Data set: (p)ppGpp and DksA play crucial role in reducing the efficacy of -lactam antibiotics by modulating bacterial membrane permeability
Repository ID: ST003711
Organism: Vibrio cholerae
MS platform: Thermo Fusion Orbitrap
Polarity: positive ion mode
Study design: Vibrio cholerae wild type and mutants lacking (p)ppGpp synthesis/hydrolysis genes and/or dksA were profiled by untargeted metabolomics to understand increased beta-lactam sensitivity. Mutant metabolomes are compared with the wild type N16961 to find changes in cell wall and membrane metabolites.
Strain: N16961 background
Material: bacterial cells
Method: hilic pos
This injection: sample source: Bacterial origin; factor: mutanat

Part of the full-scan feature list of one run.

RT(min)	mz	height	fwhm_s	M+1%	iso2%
5.85	242.7948	1.6e4	21	-	-
5.85	403.2188	1.4e4	9	-	-
5.85	433.2295	1.4e4	7	-	-
5.85	318.7248	1.3e4	16	-	-
5.85	243.1340	1.3e4	7	-	-
5.85	270.8849	1.2e4	28	-	-
5.85	244.7920	1.1e4	18	-	-
5.85	390.9180	1.1e4	11	-	-
5.85	528.3028	1.1e4	7	-	-
5.85	248.7813	1.0e4	14	-	-
5.85	378.6751	9.6e3	12	-	-
5.85	141.1638	9.3e3	69	-	-
5.85	304.7428	9.1e3	12	-	-
5.85	316.9204	9.0e3	21	-	-
5.85	464.8507	8.2e3	7	-	-
5.85	562.4830	6.9e3	11	-	-
5.85	290.2691	6.7e3	18	-	-
5.85	482.5587	6.4e3	11	-	-
5.85	98.0714	6.2e3	14	-	-
5.85	284.2948	5.8e3	14	-	-
5.88	94.9297	6.3e4	25	-	-
5.88	332.1817	3.0e4	9	-	-
5.88	130.0976	2.2e4	18	-	-
5.88	463.2398	2.1e4	7	-	-
5.88	178.9508	2.0e4	7	-	-
5.88	429.2341	1.5e4	9	-	-
5.88	78.9558	1.3e4	20	-	-
5.88	168.8622	1.0e4	20	-	-
5.88	287.7799	9.9e3	14	-	-
5.88	203.0855	7.8e3	71	-	-
5.88	144.9275	7.5e3	20	-	-
5.88	329.1726	7.0e3	30	-	-
5.88	132.0656	5.6e3	20	-	-
5.91	262.9121	4.5e4	5	-	-
5.91	323.0987	3.2e4	7	-	-
5.91	207.0976	1.4e4	9	-	-
5.91	104.9924	1.4e4	39	-	-
5.91	96.9278	1.1e4	23	-	-
5.91	137.9436	1.1e4	36	-	-
5.91	303.1663	9.8e3	14	-	-
5.91	224.1281	9.4e3	9	-	-
5.91	419.2137	8.0e3	9	-	-
5.91	684.2031	5.7e3	12	-	-
5.91	286.2378	5.6e3	14	-	-
5.94	139.0979	8.7e4	9	-	-
5.94	223.1190	7.2e4	7	-	-
5.94	309.0830	3.1e4	7	-	-
5.94	348.1766	2.7e4	11	-	-
5.94	213.0870	2.0e4	7	-	-
5.94	389.2031	1.4e4	9	-	-
5.94	334.1609	1.4e4	14	-	-
5.94	460.2402	8.1e3	16	-	-
5.94	191.1032	7.1e3	14	-	-
5.94	85.0762	7.0e3	7	-	-
5.94	203.1026	6.8e3	7	-	-
5.94	199.2056	6.4e3	53	-	-
5.97	143.0816	6.2e4	7	-	-
5.97	318.1661	5.7e4	11	-	-
5.97	148.0428	5.0e4	9	-	-
5.97	344.0912	4.9e4	7	-	-
5.97	163.0714	3.0e4	7	-	-
5.97	235.1441	2.9e4	7	-	-
5.97	810.1333	2.9e4	7	-	-
5.97	356.1220	1.8e4	9	-	-
5.97	375.1875	1.7e4	14	-	-
5.97	299.1005	1.5e4	12	-	-
5.97	218.1136	1.4e4	7	-	-
5.97	304.1503	1.3e4	20	-	-
5.97	250.1650	1.2e4	7	-	-
5.97	337.0564	1.1e4	7	-	-
5.97	217.1071	8.1e3	43	-	-
5.97	248.1857	7.9e3	23	-	-
5.97	139.1482	6.9e3	48	-	-
5.97	289.2374	6.7e3	16	-	-
5.97	89.0598	5.6e3	25	-	-
6.00	355.0115	7.9e4	9	-	-
6.00	357.0084	4.7e4	9	-	-
6.00	212.9387	4.4e4	7	-	-
6.00	392.9674	3.5e4	7	-	-
6.00	359.0072	3.4e4	9	-	-
6.00	394.9644	1.9e4	9	-	-
6.00	924.2131	1.8e4	9	-	-
6.00	390.9881	1.6e4	7	-	-
6.00	430.9235	1.5e4	7	-	-
6.00	115.0867	1.5e4	16	-	-
6.00	358.1973	1.3e4	16	-	-
6.00	199.1567	1.2e4	7	-	-
6.00	446.2248	8.5e3	11	-	-
6.00	157.0972	6.8e3	11	-	-
6.00	517.2617	6.6e3	11	-	-
6.00	265.0853	5.6e3	9	-	-
6.03	276.1078	8.3e4	5	-	-
6.03	220.0816	4.4e4	11	-	-
6.03	751.1471	3.6e4	5	-	-
6.03	560.0792	3.5e4	9	-	-
6.03	923.2102	1.8e4	9	-	-
6.03	215.1390	1.6e4	7	-	-
6.03	236.1493	1.4e4	16	-	-
6.03	259.0214	8.2e3	11	-	-
6.06	719.3095	6.5e4	9	-	-
6.06	189.1234	6.3e4	11	-	-
6.06	380.1122	3.8e4	7	-	-
6.06	206.1023	3.6e4	9	-	-
6.06	359.2654	3.5e4	12	-	-
6.06	192.1595	1.8e4	9	-	-
6.06	227.1139	1.8e4	7	-	-
6.09	257.1244	8.4e4	9	-	-
6.09	355.0515	7.1e4	5	-	-
6.09	225.9704	7.1e4	5	-	-
6.09	290.1347	6.1e4	7	-	-
6.09	285.0847	6.0e4	7	-	-
6.09	923.4612	5.7e4	12	55	-
6.09	525.1828	5.5e4	7	-	-
6.09	923.7119	4.7e4	12	-	-
6.09	757.2652	4.5e4	7	-	-
6.09	648.2723	4.4e4	9	-	-
6.09	563.1387	3.2e4	7	-	-
6.09	227.0339	3.2e4	7	-	-
6.09	258.0375	2.3e4	5	-	-
6.09	285.1080	2.3e4	7	-	-
6.09	168.1019	2.0e4	5	-	-
6.09	288.1555	1.9e4	12	-	-
6.09	289.1508	1.8e4	7	-	-
6.09	307.0441	1.8e4	11	-	-
6.09	376.1018	1.7e4	18	-	-
6.09	206.0667	1.7e4	99	-	-
6.09	227.1027	1.4e4	11	-	-
6.09	274.1398	1.2e4	12	-	-
6.09	293.1748	9.6e3	37	-	-
6.12	300.0593	8.1e4	7	-	-
6.12	213.0272	6.6e4	5	-	-
6.12	231.0989	6.0e4	64	-	-
6.12	476.1876	5.1e4	7	-	-
6.12	457.1120	5.1e4	9	-	-
6.12	148.5404	5.0e4	7	-	-
6.12	212.8423	4.2e4	9	-	-
6.12	422.0360	3.9e4	9	-	-
6.12	146.0811	3.8e4	9	-	-
6.12	85.0286	3.8e4	7	-	-
6.12	328.0906	3.6e4	7	-	-
6.12	469.2770	3.6e4	27	-	-
6.12	344.1818	3.6e4	11	-	-
6.12	210.1700	3.2e4	128	-	-
6.12	257.0535	3.2e4	5	-	-
6.12	164.0917	2.7e4	12	-	-
6.12	258.1450	2.6e4	9	-	-
6.12	897.2160	2.6e4	7	-	-
6.12	134.0813	2.5e4	9	-	-
6.12	315.1088	2.4e4	12	-	-
6.12	132.0769	2.4e4	7	-	-
6.12	384.1879	2.1e4	9	-	-
6.12	117.0660	2.0e4	7	-	-
6.12	316.1504	1.8e4	7	-	-
6.12	299.0753	1.7e4	7	-	-
6.12	306.0755	1.6e4	9	-	-
6.12	195.1127	1.3e4	11	-	-
6.12	292.2200	1.2e4	62	-	-
6.12	285.0983	1.1e4	16	-	-
6.12	328.1327	9.8e3	11	-	-
6.12	241.0108	8.5e3	12	-	-
6.15	405.0096	7.5e4	7	-	-
6.15	314.0750	6.4e4	7	-	-
6.15	157.0608	5.5e4	7	-	-
6.15	809.3602	5.0e4	5	-	-
6.15	213.1234	4.6e4	18	-	-
6.15	148.0376	4.3e4	9	-	-
6.15	74.0602	4.1e4	59	-	-
6.15	147.5825	2.7e4	7	-	-
6.15	332.0755	2.4e4	9	-	-
6.15	259.1288	2.1e4	5	-	-
6.15	416.2868	1.5e4	7	-	-
6.15	284.1355	1.4e4	9	-	-
6.15	222.1125	1.1e4	108	-	-
6.15	98.0601	8.8e3	11	-	-
6.18	276.1191	7.9e4	7	-	-
6.18	162.1125	6.6e4	9	-	-
6.18	253.1295	6.3e4	12	-	-
6.18	325.1130	5.4e4	7	-	-
6.18	620.1002	4.4e4	7	-	-
6.18	344.0855	4.3e4	11	-	-
6.18	343.1236	3.9e4	7	-	-
6.18	389.2508	3.5e4	7	-	-
6.18	134.0449	2.8e4	9	-	-
6.18	144.0656	2.4e4	12	-	-
6.18	737.3199	2.3e4	7	-	-
6.18	589.0333	1.9e4	18	-	-
6.18	259.0924	1.7e4	7	-	-
6.18	404.9056	1.3e4	7	-	-
6.18	194.1023	9.5e3	21	-	-
6.18	130.0863	8.3e3	36	-	-
6.21	325.0432	7.7e4	9	-	-
6.21	382.1721	6.0e4	7	-	-
6.21	246.9171	6.0e4	11	-	-
6.21	247.0938	5.3e4	21	-	-
6.21	331.0538	4.7e4	9	-	-
6.21	146.0925	4.7e4	9	-	-
6.21	649.2463	4.5e4	5	-	-
6.21	345.2497	4.1e4	7	-	-
6.21	129.0659	3.6e4	9	-	-
6.21	449.1167	3.4e4	5	-	-
6.21	331.0450	3.4e4	9	-	-
6.21	291.1187	2.6e4	7	-	-
6.21	378.0801	2.1e4	7	-	-
6.21	386.0262	1.7e4	7	-	-
6.21	428.0368	1.6e4	32	-	-
6.21	342.1407	1.2e4	9	-	-
6.21	284.1605	1.1e4	11	-	-
6.24	231.0264	8.0e4	11	-	-
6.24	288.2030	7.8e4	7	-	-
6.24	217.1295	7.3e4	5	-	-
6.24	484.1167	7.1e4	7	-	-
6.24	219.0975	7.0e4	7	-	-
6.24	285.1194	6.1e4	11	-	-
6.24	132.0656	5.6e4	7	-	-
6.24	138.0550	5.2e4	9	-	-
6.24	248.9327	4.8e4	11	-	-
6.24	640.0453	4.4e4	7	-	-
6.24	536.9573	3.6e4	9	-	-
6.24	253.0084	3.6e4	11	-	-
6.24	324.0456	3.5e4	9	-	-
6.24	665.2416	3.4e4	5	-	-
6.24	476.9362	3.3e4	9	-	-
6.24	478.9519	2.8e4	9	-	-
6.24	377.1304	2.4e4	7	-	-
6.24	230.9431	2.3e4	11	-	-
6.24	76.0394	2.3e4	9	-	-
6.24	168.0656	2.0e4	9	-	-
6.24	232.9588	1.9e4	11	-	-
6.24	195.0053	1.8e4	9	-	-
6.24	339.0701	1.4e4	9	-	-
6.24	337.0407	1.4e4	9	-	-
6.24	390.9706	1.1e4	7	-	-
6.24	157.0972	1.1e4	27	-	-
6.24	117.1387	7.0e3	39	-	-
6.24	396.0804	6.6e3	7	-	-
6.27	213.0159	7.9e4	11	-	-
6.27	302.0635	6.1e4	9	-	-
6.27	330.0698	5.8e4	7	-	-
6.27	97.0285	5.7e4	11	-	-
6.27	377.9754	4.4e4	9	-	-
6.27	290.9643	4.2e4	11	-	-
6.27	248.0530	3.8e4	11	-	-
6.27	499.0016	2.0e4	7	-	-
6.27	176.8753	2.0e4	9	-	-
6.27	607.9945	2.0e4	7	-	-
6.27	308.9364	1.8e4	9	-	-
6.27	362.0014	1.6e4	7	-	-
6.27	444.0316	1.5e4	14	-	-
6.27	574.9136	1.4e4	7	-	-
6.27	349.0544	1.4e4	9	-	-
6.27	344.8941	1.3e4	7	-	-
6.27	114.8929	9.1e3	9	-	-
6.27	461.0456	7.6e3	7	-	-
6.29	606.0844	6.3e4	7	-	-
6.29	87.0442	5.7e4	7	-	-
6.29	360.0691	4.7e4	9	-	-
6.29	284.0530	4.3e4	11	-	-
6.29	185.0323	4.1e4	7	-	-
6.29	86.0602	3.7e4	7	-	-
6.29	469.1865	1.9e4	9	-	-
6.29	508.9625	1.8e4	11	-	-
6.29	216.9069	9.9e3	27	-	-
6.29	232.9014	9.7e3	7	-	-
6.32	329.0035	6.9e4	11	-	-
6.32	237.0159	5.6e4	9	-	-
6.32	244.1292	5.6e4	7	-	-
6.32	219.0053	5.4e4	9	-	-
6.32	566.9680	4.6e4	9	-	-
6.32	148.0427	3.8e4	5	-	-
6.32	529.0121	3.5e4	7	-	-
6.32	112.0506	2.8e4	12	-	-
6.32	428.0718	2.7e4	9	-	-
6.32	403.2301	2.5e4	12	-	-
6.32	362.0151	2.4e4	7	-	-
6.32	116.0108	2.2e4	9	-	-
6.32	101.0711	2.0e4	9	-	-
6.32	203.1390	1.9e4	9	-	-
6.32	506.9469	1.8e4	7	-	-
6.32	246.0374	1.8e4	11	-	-
6.32	148.0735	1.7e4	7	-	-
6.32	550.9942	1.7e4	11	-	-
6.32	308.0742	1.4e4	9	-	-
6.32	366.9594	1.4e4	14	-	-
6.32	229.0108	1.3e4	12	-	-
6.32	562.0934	1.1e4	7	-	-
6.32	248.0319	8.9e3	35	-	-
6.32	81.0336	8.2e3	7	-	-
6.32	120.0809	6.1e3	16	-	-
6.35	106.0500	8.7e4	7	-	-
6.35	258.1102	7.1e4	9	-	-
6.35	596.9787	6.9e4	11	15	-
6.35	227.1390	5.8e4	7	-	-
6.35	226.1550	4.7e4	7	-	-
6.35	364.0653	4.1e4	9	-	-
6.35	556.3216	3.3e4	9	52	-
6.35	503.0562	3.1e4	7	-	-
6.35	366.0797	2.8e4	7	-	-
6.35	581.0048	2.5e4	12	-	-
6.35	491.0564	2.2e4	11	-	-
6.35	260.1969	2.0e4	7	-	-
6.35	87.0554	1.9e4	7	-	-
6.35	408.0902	1.9e4	11	-	-
6.35	145.0496	1.6e4	11	-	-
6.35	230.1136	1.6e4	9	-	-
6.35	174.0873	1.6e4	27	-	-
6.35	301.1507	1.3e4	11	-	-
6.35	433.0508	1.2e4	9	-	-
6.35	188.9577	1.1e4	7	-	-
6.35	532.9030	1.1e4	9	-	-
6.35	223.0826	9.4e3	7	-	-
6.35	140.9948	8.9e3	11	-	-
6.38	293.0980	8.7e4	7	-	-
6.38	498.0749	6.3e4	7	-	-
6.38	268.0850	3.7e4	7	-	-
6.38	315.0799	2.4e4	11	-	-
6.38	543.0488	2.3e4	11	-	-
6.38	651.1153	2.1e4	9	-	-
6.38	259.0214	1.9e4	14	-	-
6.38	297.2173	1.8e4	23	-	-
6.38	276.0479	1.3e4	14	-	-
6.38	389.2395	1.3e4	9	-	-
6.38	819.0526	1.2e4	7	-	-
6.38	551.0776	1.2e4	7	-	-
6.38	634.9346	1.1e4	14	-	-
6.38	241.0108	9.7e3	11	-	-
6.38	205.1183	9.0e3	9	-	-
6.38	190.9574	8.9e3	7	-	-
6.38	220.0482	8.6e3	11	-	-
6.38	171.0053	7.9e3	11	-	-
6.38	367.2382	7.4e3	48	-	-
6.38	334.3034	5.9e3	39	-	-
6.41	552.0047	6.0e4	7	-	-
6.41	469.0750	5.1e4	7	-	-
6.41	168.0768	4.4e4	11	-	-
6.41	291.0476	4.4e4	11	-	-
6.41	260.0530	4.1e4	12	-	-
6.41	589.1055	3.9e4	7	-	-
6.41	276.0010	3.9e4	9	-	-
6.41	389.9519	3.6e4	9	-	-
6.41	231.1340	2.8e4	9	-	-
6.41	536.0309	2.7e4	7	-	-
6.41	487.9288	2.4e4	7	-	-
6.41	649.9820	2.1e4	7	-	-
6.41	375.2240	2.1e4	18	-	-
6.41	200.0318	1.7e4	12	-	-
6.41	113.0711	1.7e4	9	-	-
6.41	216.0269	1.7e4	9	-	-
6.41	471.9549	1.6e4	7	-	-
6.41	373.9780	1.6e4	7	-	-
6.41	324.1667	1.6e4	7	-	-
6.41	293.9730	1.5e4	7	-	-
6.41	171.1129	1.3e4	11	-	-
6.41	242.0425	1.2e4	12	-	-
6.41	585.9063	1.1e4	7	-	-
6.44	500.1754	7.4e4	7	-	-
6.44	291.1299	7.3e4	7	-	-
6.44	110.0714	4.7e4	12	-	-
6.44	418.9518	4.3e4	16	-	-
6.44	214.0589	2.9e4	7	-	-
6.44	623.8619	1.7e4	7	-	-
6.44	274.1874	1.2e4	12	-	-
6.44	607.8878	1.2e4	7	-	-
6.44	509.9108	1.1e4	7	-	-
6.44	618.9606	8.6e3	11	-	-
6.44	347.2291	8.1e3	11	-	-
6.44	237.9789	7.8e3	32	-	-
6.47	175.1077	7.8e4	7	-	-
6.47	429.1384	5.5e4	7	-	-
6.47	320.9749	5.1e4	20	-	-
6.47	472.8816	4.8e4	14	-	-
6.47	570.8588	3.1e4	18	-	-
6.47	668.8357	2.2e4	7	-	-
6.47	108.0557	2.2e4	37	-	-
6.47	554.8846	2.0e4	12	-	-
6.47	484.2014	1.9e4	7	-	-
6.47	256.8989	1.8e4	18	-	-
6.47	131.0816	1.4e4	66	-	-
6.47	417.1981	1.2e4	9	-	-
6.47	441.1108	1.1e4	7	-	-
6.47	652.8615	1.1e4	12	-	-
6.47	218.9842	9.0e3	23	-	-
6.47	537.1658	8.3e3	11	-	-
6.47	572.8566	8.1e3	9	-	-
6.47	440.9339	6.5e3	9	-	-
6.50	427.0953	6.6e4	9	-	-
6.50	111.0554	6.2e4	35	-	-
6.50	544.7386	5.7e4	12	-	-
6.50	506.7827	3.5e4	11	-	-
6.50	180.0867	3.4e4	9	-	-
6.50	408.8057	3.2e4	14	-	-
6.50	456.9077	3.0e4	14	-	-
6.50	272.8729	2.9e4	12	-	-
6.50	246.0795	2.8e4	11	-	-
6.50	525.2600	2.7e4	7	-	-
6.50	490.8087	2.3e4	12	-	-
6.50	465.0513	2.2e4	7	-	-
6.50	392.8317	2.2e4	14	-	-
6.50	592.8407	1.6e4	9	-	-
6.50	706.7915	1.5e4	14	-	-
6.50	608.8148	1.5e4	16	-	-
